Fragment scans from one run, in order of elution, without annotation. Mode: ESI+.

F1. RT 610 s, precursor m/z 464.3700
{464.3730, 100},{74.0990, 65},
{88.1138, 18},{431.0774, 10},
{102.1286, 9},{343.0111, 4},
{111.0948, 3},{293.1396, 2},
{166.0988, 2}

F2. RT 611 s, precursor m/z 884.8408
{866.8298, 100},{611.4968, 95},
{551.5000, 77},{867.7433, 58},
{537.4902, 33},{628.6036, 30},
{625.5152, 26},{575.5016, 24},
{262.2513, 18},{610.5908, 16},
{849.7725, 16},{587.5056, 15},
{313.2716, 15},{599.5059, 13},
{601.5193, 11},{589.5158, 10},
{597.4875, 9},{563.4985, 9}

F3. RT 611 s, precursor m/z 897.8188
{552.5056, 100},{551.5020, 69},
{624.5049, 54},{880.7434, 29},
{623.5002, 24},{578.5216, 14},
{577.5165, 9},{576.5047, 7},
{313.2736, 6},{311.2355, 5},
{312.2397, 4},{598.4901, 4},
{550.4850, 3},{575.5040, 3},
{314.2757, 3},{293.2281, 3},
{239.2368, 3},{810.5970, 3}

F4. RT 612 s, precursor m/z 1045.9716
{1045.9626, 100},{630.6194, 13},
{862.7964, 12},{88.1133, 6},
{986.7770, 3},{730.5594, 3},
{789.6152, 2},{940.8481, 2},
{612.6010, 2},{1042.6083, 2},
{944.8390, 1},{958.8495, 1},
{730.5261, 1},{986.8195, 1},
{1037.8938, 1},{606.5602, 1},
{184.0728, 1},{879.7524, 1}

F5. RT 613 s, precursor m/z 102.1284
{102.1295, 100},{60.0479, 50},
{60.0843, 40},{58.0687, 10},
{74.0994, 7},{72.0834, 3},
{57.0734, 2},{53.0051, 1}

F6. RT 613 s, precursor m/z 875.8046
{576.5059, 100},{578.5165, 87},
{602.5172, 86},{577.5118, 68},
{858.7526, 51},{575.4987, 50},
{601.5118, 48},{184.0732, 33},
{604.5342, 24},{600.5052, 22},
{603.5331, 12},{788.6147, 11},
{579.5206, 8},{574.4865, 8},
{580.5284, 8},{599.5044, 4},
{185.0772, 4},{840.7426, 4}

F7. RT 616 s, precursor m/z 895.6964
{895.6974, 100},{808.5789, 32},
{551.5038, 7},{575.5073, 5},
{184.0718, 5},{794.5998, 4},
{549.4865, 3},{878.7146, 2},
{623.4979, 2},{810.5766, 2},
{807.5794, 2},{577.5228, 1},
{624.4745, 1},{185.0732, 1},
{88.1145, 1},{837.6581, 1},
{837.6207, 1},{627.5361, 1}

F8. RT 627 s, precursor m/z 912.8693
{628.6002, 100},{630.6144, 49},
{894.8569, 46},{895.7684, 16},
{262.2522, 16},{639.5325, 15},
{565.5168, 13},{579.5337, 12},
{264.2683, 11},{625.5162, 10},
{591.5333, 10},{612.6074, 8},
{610.5897, 8},{611.5002, 8},
{614.6197, 4},{613.5123, 3},
{313.2593, 2},{653.5511, 2}

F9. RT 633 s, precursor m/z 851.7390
{578.5194, 100},{577.5161, 70},
{552.5035, 69},{551.5012, 49},
{550.4891, 13},{580.5341, 9},
{549.4852, 7},{834.7572, 5},
{579.5321, 5},{606.5527, 5},
{849.0682, 3},{239.2366, 3},
{605.5489, 2}

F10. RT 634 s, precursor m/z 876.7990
{577.5143, 100},{603.5299, 83},
{876.7961, 68},{575.5001, 26},
{605.5424, 16},{579.5270, 15},
{859.7720, 13},{265.2521, 6},
{579.0894, 4},{873.9999, 4},
{551.5016, 4},{549.4847, 4},
{339.2892, 3},{239.2368, 3},
{578.5231, 2},{313.2735, 2},
{578.9017, 2}

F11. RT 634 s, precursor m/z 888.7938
{870.8589, 100},{888.7892, 66},
{614.6174, 20},{264.2683, 15},
{591.5305, 7},{589.5156, 7},
{601.5156, 6},{615.5322, 5},
{603.5364, 3},{575.5026, 3},
{586.5943, 2},{632.6293, 2}

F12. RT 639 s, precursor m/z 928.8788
{629.5476, 100},{631.5639, 79},
{601.5175, 67},{911.8024, 43},
{627.5330, 42},{605.5475, 26},
{603.5324, 24},{599.5012, 12},
{655.5630, 10},{893.7916, 6},
{289.2517, 4},{925.8602, 3},
{577.5182, 3},{575.5023, 3},
{633.5776, 2},{263.2375, 2}

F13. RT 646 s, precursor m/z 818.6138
{818.6067, 100},{184.0742, 18},
{760.5794, 16},{185.0763, 2},
{638.6012, 2},{801.8638, 2},
{562.5317, 1},{800.5593, 1},
{186.0735, 1},{677.5256, 1},
{656.6280, 1},{633.5726, 1},
{801.8110, 1},{816.0374, 1},
{760.6374, 1},{759.5270, 1},
{633.5898, 1},{576.5052, 1}

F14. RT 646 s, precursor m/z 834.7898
{561.5225, 100},{184.0732, 99},
{537.5235, 69},{834.7866, 61},
{575.4996, 18},{563.5387, 18},
{589.5496, 8},{577.5145, 8},
{817.7430, 6},{551.5039, 6},
{747.6089, 6},{817.7721, 6},
{831.9252, 5},{547.4730, 5},
{565.5551, 5},{817.8430, 4},
{549.4806, 4},{817.8773, 4}

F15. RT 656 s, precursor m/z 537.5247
{537.5223, 100},{85.1023, 1},
{57.0739, 1},{146.1516, 1},
{519.2960, 1},{450.2738, 1},
{71.0898, 1},{147.0659, 1},
{88.1156, 1},{225.2510, 1},
{59.0623, 1}

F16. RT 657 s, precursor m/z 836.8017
{563.5374, 100},{836.8044, 49},
{537.5209, 34},{565.5538, 19},
{777.5952, 14},{819.7780, 12},
{577.5183, 11},{591.5676, 10},
{184.0732, 7},{653.6022, 7},
{651.5298, 7},{549.4879, 5},
{551.5027, 5},{735.5755, 4},
{535.5093, 3}

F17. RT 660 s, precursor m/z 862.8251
{589.5505, 100},{565.5515, 90},
{575.5013, 19},{563.5388, 13},
{845.7896, 12},{561.5215, 12},
{591.5641, 9},{603.5324, 7},
{537.5223, 5},{761.5814, 5},
{577.5186, 5},{617.5851, 3},
{184.0726, 3},{605.5419, 3}

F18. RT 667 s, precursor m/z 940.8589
{940.8459, 100},{593.5840, 20},
{923.8356, 15},{611.5364, 6},
{639.5649, 5},{594.5906, 4},
{667.5958, 4},{595.5873, 4},
{653.5480, 3},{565.5566, 3},
{681.5792, 2},{591.5701, 1},
{313.2502, 1},{655.5518, 1},
{683.5956, 1}

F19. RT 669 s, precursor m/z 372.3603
{372.3631, 100},{88.1137, 27},
{355.1076, 22},{102.1294, 13},
{162.1330, 5},{355.2145, 5},
{129.0525, 4},{327.1964, 3},
{136.1231, 3},{81.0689, 3},
{109.1001, 3},{122.1098, 3},
{355.1975, 3},{89.0587, 3},
{150.1368, 2},{163.1409, 2},
{261.2448, 2},{261.2540, 2}

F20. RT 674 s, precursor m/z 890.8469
{890.8428, 100},{593.5864, 71},
{617.5845, 36},{589.5521, 17},
{591.5709, 13},{603.5292, 11},
{575.5040, 10},{873.8013, 7},
{565.5573, 6},{619.6097, 4},
{855.9271, 4},{563.5447, 4},
{789.6174, 3},{577.5106, 3},
{808.5985, 3},{788.6469, 2},
{561.5210, 2},{873.9539, 2}

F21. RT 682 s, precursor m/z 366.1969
{279.0922, 100},{88.1133, 44},
{366.1990, 20},{201.0471, 14},
{279.1557, 4},{296.9172, 4},
{223.1067, 3},{349.2105, 3},
{278.2050, 2},{263.0181, 2},
{203.0519, 2},{306.0261, 2}

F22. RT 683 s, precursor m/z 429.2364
{429.2406, 100},{102.1278, 8},
{88.1136, 6},{165.0903, 5},
{342.1811, 4},{341.0094, 4},
{233.1494, 4},{103.1337, 4},
{369.0579, 2},{89.1173, 2},
{371.1677, 2},{350.9932, 2},
{308.9495, 2},{163.1029, 2},
{383.3377, 2},{177.0072, 1},
{412.3134, 1},{175.1148, 1}

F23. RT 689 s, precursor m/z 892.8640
{892.8599, 100},{619.5986, 72},
{593.5874, 44},{834.5959, 34},
{827.6652, 28},{621.6178, 27},
{591.5724, 19},{875.8360, 16},
{857.7170, 15},{810.6058, 15},
{565.5533, 13},{575.3855, 13},
{761.5836, 10},{563.5326, 9},
{875.7080, 8},{184.0730, 8},
{751.5322, 7},{857.6889, 6}

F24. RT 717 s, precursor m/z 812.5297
{812.5208, 100},{627.5323, 22},
{184.0735, 10},{795.6268, 5},
{197.0808, 4},{341.3042, 2},
{671.4990, 2},{753.4850, 2},
{769.4767, 2},{629.5108, 1},
{185.0763, 1},{777.6223, 1},
{528.2451, 1}

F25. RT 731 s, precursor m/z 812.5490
{627.5358, 100},{184.0730, 39},
{795.6341, 11},{197.0805, 10},
{753.4927, 8},{341.3069, 7},
{671.4977, 7},{185.0765, 4},
{629.5182, 3},{769.4650, 3}

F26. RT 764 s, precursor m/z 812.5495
{627.5328, 100},{184.0728, 34},
{795.6265, 15},{197.0803, 15},
{753.4922, 8},{341.3038, 8},
{671.5006, 8},{629.5081, 6},
{769.4736, 4},{185.0753, 4},
{727.5518, 3}

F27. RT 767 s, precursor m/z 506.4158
{116.1438, 100},{506.4188, 69},
{88.1133, 31},{102.1298, 6},
{471.2260, 3}

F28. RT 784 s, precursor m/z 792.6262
{184.0732, 100},{651.5293, 65},
{734.5652, 8},{790.0539, 3}

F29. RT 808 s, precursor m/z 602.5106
{602.5116, 100},{88.1134, 27},
{212.1190, 7},{525.2177, 3},
{417.2614, 2},{385.3207, 2},
{416.2571, 2},{585.4501, 1},
{542.9313, 1},{543.2553, 1},
{525.9016, 1},{417.2393, 1},
{413.2617, 1}

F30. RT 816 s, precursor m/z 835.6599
{835.6575, 100},{776.5900, 17},
{652.5974, 10},{184.0733, 8},
{734.5685, 2},{748.5108, 2},
{185.0763, 1},{650.5234, 1},
{832.9636, 1}

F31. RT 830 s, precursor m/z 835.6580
{835.6538, 100},{776.5896, 14},
{652.5976, 8},{184.0732, 6},
{734.5622, 2},{748.5234, 1},
{185.0756, 1},{650.5193, 1}

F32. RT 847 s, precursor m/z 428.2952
{102.1287, 100},{428.2983, 93},
{88.1132, 76},{271.1555, 15},
{367.9485, 9},{299.1503, 4},
{323.9518, 3},{238.9806, 3},
{411.2888, 3},{121.0649, 2},
{345.9897, 2}

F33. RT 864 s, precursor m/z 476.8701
{88.1136, 100},{269.0423, 87},
{128.9518, 68},{416.9717, 54},
{347.9952, 50},{59.0633, 20},
{86.0985, 12}

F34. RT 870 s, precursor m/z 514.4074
{514.4116, 100},{88.1134, 57},
{413.2664, 55},{454.2246, 7},
{413.2923, 6},{102.1288, 5},
{497.3107, 4},{454.1848, 3},
{394.1558, 2}

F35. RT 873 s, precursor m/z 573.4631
{573.4637, 100},{59.0635, 19},
{413.2748, 5},{513.2242, 2},
{453.1835, 2},{538.4905, 1},
{513.1923, 1},{88.1148, 1},
{415.2795, 1}

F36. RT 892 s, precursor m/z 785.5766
{785.5880, 100},{184.0729, 13},
{600.5004, 4},{725.5556, 2},
{726.4944, 1},{185.0747, 1},
{628.5383, 1},{602.5179, 1},
{580.5315, 1}

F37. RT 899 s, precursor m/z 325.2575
{88.1132, 100},{325.2601, 89},
{242.1879, 13},{264.9836, 10},
{238.1565, 9},{208.1701, 9},
{223.1087, 8},{224.1089, 7},
{266.1831, 7},{283.1796, 6},
{84.0821, 6},{196.1468, 6},
{224.1426, 6},{242.1504, 5},
{181.0591, 5},{265.0145, 5},
{308.2584, 5},{127.0859, 4}

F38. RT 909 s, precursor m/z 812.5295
{812.5263, 100},{627.5327, 30},
{184.0731, 8},{341.3060, 3},
{795.6252, 2},{197.0806, 2},
{671.5016, 1},{769.4802, 1},
{753.4867, 1},{629.5123, 1},
{754.5372, 1},{185.0741, 1},
{753.5394, 1},{528.2510, 1}

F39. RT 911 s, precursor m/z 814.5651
{814.5588, 100},{755.4961, 16},
{184.0733, 12},{629.5436, 4},
{631.5058, 4},{673.5209, 2},
{771.4839, 2},{756.5449, 2},
{185.0742, 1},{609.5197, 1},
{627.5441, 1},{812.1074, 1}

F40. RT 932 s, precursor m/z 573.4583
{573.4642, 100},{59.0634, 16},
{453.1826, 5},{415.2684, 4},
{513.2550, 2},{88.1130, 1}

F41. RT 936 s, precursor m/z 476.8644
{459.2789, 100},{398.9853, 93},
{476.8597, 79},{416.9663, 74},
{416.9762, 69},{432.9840, 54},
{356.9514, 54},{88.1144, 41},
{394.2126, 41},{458.8872, 33},
{441.3199, 33},{417.2772, 32},
{416.9304, 32},{417.0148, 32},
{59.0703, 16},{86.0991, 14},
{440.8893, 11},{390.2280, 10}

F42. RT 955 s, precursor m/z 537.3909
{537.3934, 100},{282.0524, 3},
{281.0498, 3},{504.1039, 2},
{416.0343, 2},{520.1458, 1},
{367.1832, 1},{341.0448, 1},
{477.0893, 1},{520.1247, 1},
{327.9612, 1},{221.0823, 1},
{88.1133, 1},{147.0668, 1},
{493.2845, 1},{414.2734, 1},
{450.2954, 1},{477.3096, 1}

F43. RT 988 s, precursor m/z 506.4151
{116.1444, 100},{506.4170, 83},
{88.1140, 36},{102.1287, 13}

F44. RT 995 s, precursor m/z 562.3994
{562.4000, 100},{88.1133, 19},
{482.4080, 2},{413.2676, 2},
{527.2977, 1},{504.2015, 1},
{102.1263, 1},{395.3131, 1}

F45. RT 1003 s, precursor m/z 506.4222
{116.1438, 100},{506.4186, 70},
{88.1136, 37},{102.1289, 10},
{423.2167, 3}

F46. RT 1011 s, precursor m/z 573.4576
{573.4645, 100},{59.0625, 14},
{453.1834, 4},{556.4236, 3},
{88.1149, 3},{529.2396, 2},
{415.2736, 2},{513.2554, 1},
{414.2726, 1},{102.1300, 1}

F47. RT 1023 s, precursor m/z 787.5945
{787.6041, 100},{184.0730, 33},
{397.2903, 4},{646.4862, 3},
{185.0768, 2},{744.4622, 1},
{728.4802, 1},{769.6570, 1}

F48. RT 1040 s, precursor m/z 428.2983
{102.1283, 100},{428.3012, 93},
{88.1135, 78},{271.1544, 20},
{263.9822, 8},{299.1512, 5},
{323.9539, 4},{185.1193, 4},
{411.2318, 4},{307.9306, 4},
{100.1142, 4},{367.9582, 4},
{165.0905, 3},{327.0753, 3},
{60.0832, 3},{262.9820, 2},
{121.0622, 2},{343.1293, 2}

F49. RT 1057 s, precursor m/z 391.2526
{149.0235, 100},{167.0338, 11},
{279.1592, 7},{71.0877, 3},
{121.0287, 2},{113.1332, 2},
{261.1481, 2}

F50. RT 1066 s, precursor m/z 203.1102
{82.9994, 100},{143.0549, 97},
{101.0087, 83},{203.1120, 42},
{143.0196, 24},{101.9512, 9},
{161.0672, 5},{102.1280, 5},
{162.0070, 4},{186.1144, 4},
{111.0041, 4},{142.9782, 3},
{102.0930, 3},{161.9657, 2}

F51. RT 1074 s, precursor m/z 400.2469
{88.1131, 100},{400.2486, 50},
{271.1536, 19},{383.2809, 14},
{165.0938, 4},{313.1919, 3},
{74.0979, 3},{88.0789, 2},
{121.0626, 2},{102.1303, 2}

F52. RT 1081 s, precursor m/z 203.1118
{143.0548, 100},{82.9984, 88},
{101.0089, 76},{203.1119, 36},
{143.0206, 23},{186.1076, 10},
{111.0010, 7},{101.9512, 5},
{161.9711, 4},{125.0307, 3},
{161.0643, 3},{119.0300, 3},
{161.0518, 3},{101.9635, 3},
{142.9315, 2}

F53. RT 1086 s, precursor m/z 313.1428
{149.0228, 100},{91.0558, 72},
{313.1436, 43},{205.0843, 26},
{239.0682, 9},{296.1964, 7},
{65.0422, 6},{170.1178, 4},
{252.9596, 3},{252.9853, 3},
{214.1510, 3},{296.2195, 3},
{294.8645, 3},{240.1476, 2},
{212.0988, 2},{210.9964, 2},
{181.0793, 2}

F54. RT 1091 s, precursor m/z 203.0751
{143.0559, 100},{82.9993, 96},
{101.0091, 81},{203.0786, 25},
{143.0175, 20},{161.0959, 11},
{185.0443, 7},{101.9715, 6},
{161.0631, 5},{111.0002, 4},
{186.1124, 4},{102.0916, 4},
{162.0209, 3},{142.0802, 3},
{101.9503, 3},{161.9723, 3},
{102.1252, 3},{120.9417, 2}

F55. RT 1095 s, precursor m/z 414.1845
{88.1138, 100},{414.1819, 27},
{353.8647, 16},{102.1299, 12},
{100.1108, 5},{353.9363, 4},
{353.9576, 4},{309.9568, 4},
{276.9320, 3}

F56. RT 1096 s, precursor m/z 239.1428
{239.1393, 100},{197.0932, 26},
{163.0749, 22},{127.0508, 12},
{105.0362, 9},{170.0825, 7},
{155.0467, 7},{197.1520, 7},
{180.9790, 7},{98.9759, 6},
{89.1167, 5},{84.0836, 5},
{221.1598, 4},{194.9292, 4},
{88.1132, 4},{59.0528, 4},
{113.0443, 3},{110.0285, 3}

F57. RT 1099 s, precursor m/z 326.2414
{88.1137, 100},{225.0105, 34},
{309.2218, 28},{308.1897, 20},
{225.1258, 18},{309.1631, 18},
{243.1641, 16},{239.1497, 16},
{309.1817, 14},{309.2618, 14},
{181.0096, 12},{284.2012, 12},
{165.0051, 12},{196.9220, 12},
{84.0840, 11},{182.0933, 11},
{266.1533, 10},{141.1055, 10}

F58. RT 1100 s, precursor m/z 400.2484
{88.1129, 100},{400.2476, 61},
{383.2776, 48},{271.1561, 46},
{339.9680, 38},{257.9651, 11},
{121.0691, 8},{338.9589, 8},
{337.9780, 7},{256.9936, 6},
{256.9538, 6},{338.9784, 4},
{133.0839, 4},{88.0734, 4},
{180.9724, 3},{89.0606, 3},
{165.0877, 3},{279.9356, 3}

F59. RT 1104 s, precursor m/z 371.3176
{59.0621, 100},{371.3161, 69},
{88.1135, 41},{129.0551, 36},
{284.2029, 31},{311.0438, 30},
{292.9814, 22},{111.0436, 22},
{199.1043, 19},{311.1262, 18},
{310.8943, 18},{101.0623, 15},
{270.1311, 14},{84.0842, 14},
{266.9913, 10},{250.9553, 10},
{284.1723, 9},{102.1305, 9}

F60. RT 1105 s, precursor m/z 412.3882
{100.1135, 100},{412.3896, 58},
{88.1132, 34},{325.2821, 21},
{83.0876, 10},{325.2190, 9},
{395.1994, 6},{308.2681, 6},
{208.1622, 6},{352.1343, 6},
{395.2297, 6},{334.1351, 5},
{329.1774, 5},{268.1254, 5},
{55.0571, 4},{59.0630, 4},
{394.0667, 4},{227.1151, 4}

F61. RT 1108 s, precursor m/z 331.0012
{314.1482, 100},{331.0038, 86},
{98.9851, 77},{149.0231, 68},
{252.9971, 58},{176.9904, 56},
{150.0256, 43},{206.0875, 32},
{91.0562, 31},{92.0568, 29},
{255.0003, 18},{88.1135, 17},
{174.9902, 15},{271.0365, 12},
{252.9090, 11},{205.0891, 10},
{271.0999, 6},{154.9386, 5}

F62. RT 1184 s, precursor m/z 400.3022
{88.1133, 100},{400.3050, 33},
{383.2778, 31},{271.1540, 28},
{339.9710, 19},{338.9686, 7},
{121.0647, 5},{165.0909, 4},
{88.0779, 3},{257.9644, 3},
{102.1260, 3},{300.1696, 3},
{256.9657, 2}

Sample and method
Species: Mus musculus
This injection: enos background: +/+; health: control; material: kidney; genotype: db/m
Study: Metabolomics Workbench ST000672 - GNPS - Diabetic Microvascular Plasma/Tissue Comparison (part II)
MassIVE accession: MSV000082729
